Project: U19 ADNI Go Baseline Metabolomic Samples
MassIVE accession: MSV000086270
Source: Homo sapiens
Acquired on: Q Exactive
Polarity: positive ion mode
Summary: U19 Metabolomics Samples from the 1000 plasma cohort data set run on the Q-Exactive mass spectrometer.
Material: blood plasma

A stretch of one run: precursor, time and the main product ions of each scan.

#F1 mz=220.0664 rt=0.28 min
peakList = [(220.0666, 34), (203.0524, 21), (203.0402, 7), (177.0609, 43), (164.0293, 50), (162.0500, 100), (162.0136, 17), (159.0504, 17), (120.0034, 13), (90.9771, 11), (87.9774, 8), (82.9454, 7), (80.9484, 8), (62.9824, 8)]

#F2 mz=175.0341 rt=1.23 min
peakList = [(175.0340, 41), (158.0029, 36), (153.9557, 16), (151.9372, 10), (146.9613, 32), (146.0600, 25), (135.9454, 25), (128.9508, 73), (125.9611, 11), (125.0026, 100), (106.9922, 65), (97.0080, 21), (90.9481, 12), (55.9351, 19)]

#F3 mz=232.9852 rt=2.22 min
peakList = [(232.9853, 91), (229.9385, 5), (199.0966, 5), (181.0848, 4), (171.1011, 6), (164.9204, 12), (159.1687, 4), (154.0318, 7), (153.0285, 100), (125.9359, 14), (125.0962, 4), (111.0807, 5), (100.9164, 4), (96.9220, 4)]

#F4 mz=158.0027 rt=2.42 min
peakList = [(146.9612, 20), (135.9453, 29), (131.9742, 23), (128.9508, 58), (125.0026, 100), (113.9638, 59), (107.9507, 13), (106.9922, 86), (97.0080, 48), (90.9771, 15), (90.9480, 16), (78.9975, 14), (72.9377, 15), (55.9351, 33)]

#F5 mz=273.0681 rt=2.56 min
peakList = [(246.9431, 7), (206.0841, 12), (205.0808, 100), (195.0994, 4), (193.8631, 4), (98.8544, 3), (97.1015, 7), (90.9771, 14), (83.1036, 3), (82.9232, 3), (82.8999, 3), (62.9824, 58), (57.9755, 3), (52.0188, 3)]

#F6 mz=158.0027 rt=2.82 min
peakList = [(146.9612, 17), (135.9453, 30), (131.9743, 30), (128.9508, 46), (125.0025, 100), (113.9638, 55), (106.9922, 79), (98.0968, 13), (97.0079, 49), (90.9771, 34), (90.9481, 14), (78.9975, 18), (72.0814, 21), (55.9352, 30)]

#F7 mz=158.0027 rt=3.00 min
peakList = [(146.9612, 13), (135.9453, 27), (131.9742, 25), (128.9508, 46), (125.0025, 100), (113.9638, 55), (106.9922, 95), (98.0968, 17), (97.0079, 45), (90.9771, 47), (78.9975, 16), (72.9376, 14), (72.0814, 21), (55.9351, 30)]

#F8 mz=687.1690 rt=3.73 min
peakList = [(659.7389, 3), (634.7964, 3), (537.4619, 3), (525.5831, 3), (412.1812, 3), (357.0739, 3), (356.0833, 10), (355.0791, 100), (312.0926, 5), (311.0893, 29), (283.7797, 3), (242.9544, 6), (198.9645, 36), (62.9824, 9)]

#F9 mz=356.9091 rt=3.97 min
peakList = [(314.7993, 6), (288.9221, 17), (221.7739, 5), (220.9341, 42), (203.9341, 5), (164.9206, 11), (138.1793, 5), (120.8784, 5), (96.9221, 8), (90.9771, 100), (82.9454, 8), (80.9483, 5), (63.9346, 4), (59.0423, 5)]

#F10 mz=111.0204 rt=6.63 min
peakList = [(106.0151, 3), (100.0142, 5), (98.0075, 18), (97.0098, 45), (96.0098, 8), (90.9479, 5), (89.0024, 43), (88.0047, 82), (87.0045, 100), (83.0607, 3), (77.9992, 7), (72.9377, 4), (70.0657, 8), (69.9368, 3)]

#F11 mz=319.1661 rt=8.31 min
peakList = [(319.1661, 100), (252.8760, 7), (213.1127, 2), (184.8888, 50), (182.8943, 2), (110.0714, 2), (90.9770, 9), (85.0765, 3), (59.0611, 1)]

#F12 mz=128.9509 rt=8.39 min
peakList = [(113.9638, 72), (112.9670, 4), (111.9686, 5), (96.0097, 12), (87.0045, 100), (86.0069, 6), (77.9993, 8)]

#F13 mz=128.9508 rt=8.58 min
peakList = [(113.9638, 73), (111.9685, 5), (97.0079, 2), (96.0097, 13), (87.0045, 100), (86.0069, 6), (77.9993, 9)]
